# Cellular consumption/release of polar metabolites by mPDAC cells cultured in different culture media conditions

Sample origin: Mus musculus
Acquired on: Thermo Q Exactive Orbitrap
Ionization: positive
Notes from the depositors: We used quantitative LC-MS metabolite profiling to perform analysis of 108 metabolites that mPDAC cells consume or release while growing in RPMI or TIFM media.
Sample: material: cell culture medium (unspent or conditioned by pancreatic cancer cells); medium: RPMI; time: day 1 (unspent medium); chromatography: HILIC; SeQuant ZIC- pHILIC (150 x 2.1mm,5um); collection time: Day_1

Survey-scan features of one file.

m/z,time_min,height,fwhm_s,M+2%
368.426,3.39,1.0e5,63,-
850.785,3.39,7.3e4,24,-
630.619,3.39,5.7e4,12,-
878.811,3.39,5.1e4,22,-
211.170,3.39,4.8e4,42,-
292.015,3.39,4.4e4,25,-
700.627,3.41,2.4e5,28,-
875.789,3.41,1.0e5,30,-
246.243,3.41,6.6e4,46,-
900.801,3.41,6.0e4,38,-
212.165,3.43,1.1e5,7,-
240.171,3.43,8.5e4,13,-
262.144,3.45,1.9e5,13,-
230.176,3.45,1.3e5,7,-
220.134,3.45,7.5e4,27,-
902.817,3.45,6.3e4,29,-
278.248,3.45,4.8e4,29,-
208.109,3.45,4.6e4,15,-
186.149,3.45,4.4e4,6,-
302.197,3.47,1.8e5,11,-
168.077,3.47,7.4e4,5,-
383.218,3.47,7.1e4,16,-
263.148,3.47,6.5e4,7,-
380.338,3.47,5.6e4,44,-
344.229,3.47,4.9e4,42,-
304.301,3.49,5.6e5,55,-
180.160,3.49,3.1e5,31,-
180.125,3.49,2.7e5,8,-
109.124,3.49,2.4e5,28,-
201.112,3.49,1.4e5,6,-
237.124,3.49,1.3e5,8,-
877.805,3.49,1.3e5,36,-
302.148,3.49,1.2e5,110,-
250.988,3.49,1.0e5,46,-
198.149,3.49,9.9e4,8,-
173.129,3.49,9.5e4,16,-
310.132,3.51,6.1e5,7,-
169.134,3.51,5.7e5,8,-
280.166,3.51,5.4e5,8,-
261.122,3.51,5.1e5,102,-
127.087,3.51,5.1e5,7,-
280.176,3.51,4.7e5,6,-
165.106,3.51,3.4e5,6,-
216.160,3.51,3.3e5,6,-
245.139,3.51,3.3e5,6,-
306.182,3.51,3.1e5,7,-
220.150,3.51,3.0e5,6,-
413.108,3.51,2.9e5,8,-
169.086,3.51,2.8e5,6,-
402.358,3.51,2.7e5,11,-
247.167,3.51,2.7e5,7,-
293.157,3.51,2.3e5,5,-
194.081,3.51,2.2e5,6,-
187.060,3.51,2.2e5,6,-
205.147,3.51,2.0e5,8,-
285.132,3.51,1.8e5,7,-
212.128,3.51,1.7e5,8,-
174.113,3.51,1.7e5,14,-
466.411,3.51,1.6e5,6,-
155.107,3.51,1.6e5,17,-
159.113,3.51,1.6e5,8,-
367.208,3.51,1.5e5,7,-
384.239,3.51,1.5e5,8,-
283.123,3.51,1.5e5,10,-
218.139,3.51,1.4e5,12,-
283.166,3.51,1.4e5,10,-
436.255,3.51,1.3e5,7,-
586.857,3.51,1.3e5,10,-
370.259,3.51,1.3e5,7,-
198.113,3.51,1.2e5,20,-
183.102,3.51,1.2e5,8,-
179.066,3.51,1.2e5,8,-
228.160,3.51,1.2e5,12,-
156.139,3.51,1.1e5,13,-
234.134,3.51,1.1e5,8,-
199.097,3.51,9.5e4,4,-
340.395,3.51,9.0e4,11,-
189.149,3.51,8.5e4,33,-
146.713,3.51,8.4e4,7,-
187.097,3.53,4.7e5,6,-
162.114,3.53,4.0e5,6,-
314.181,3.53,4.0e5,5,-
84.059,3.53,3.6e5,6,-
148.134,3.53,3.6e5,7,-
102.093,3.53,3.6e5,6,-
246.134,3.53,3.5e5,12,-
127.069,3.53,3.2e5,6,-
152.071,3.53,2.8e5,8,-
374.172,3.53,2.7e5,5,-
173.102,3.53,2.6e5,7,-
135.549,3.53,2.5e5,8,-
85.066,3.53,2.4e5,6,-
246.171,3.53,2.3e5,7,-
450.271,3.53,2.2e5,6,-
89.071,3.53,2.2e5,8,-
211.111,3.53,2.1e5,6,-
79.042,3.53,2.0e5,7,-
83.051,3.53,1.9e5,5,-
294.445,3.53,1.9e5,7,-
138.095,3.53,1.9e5,6,-
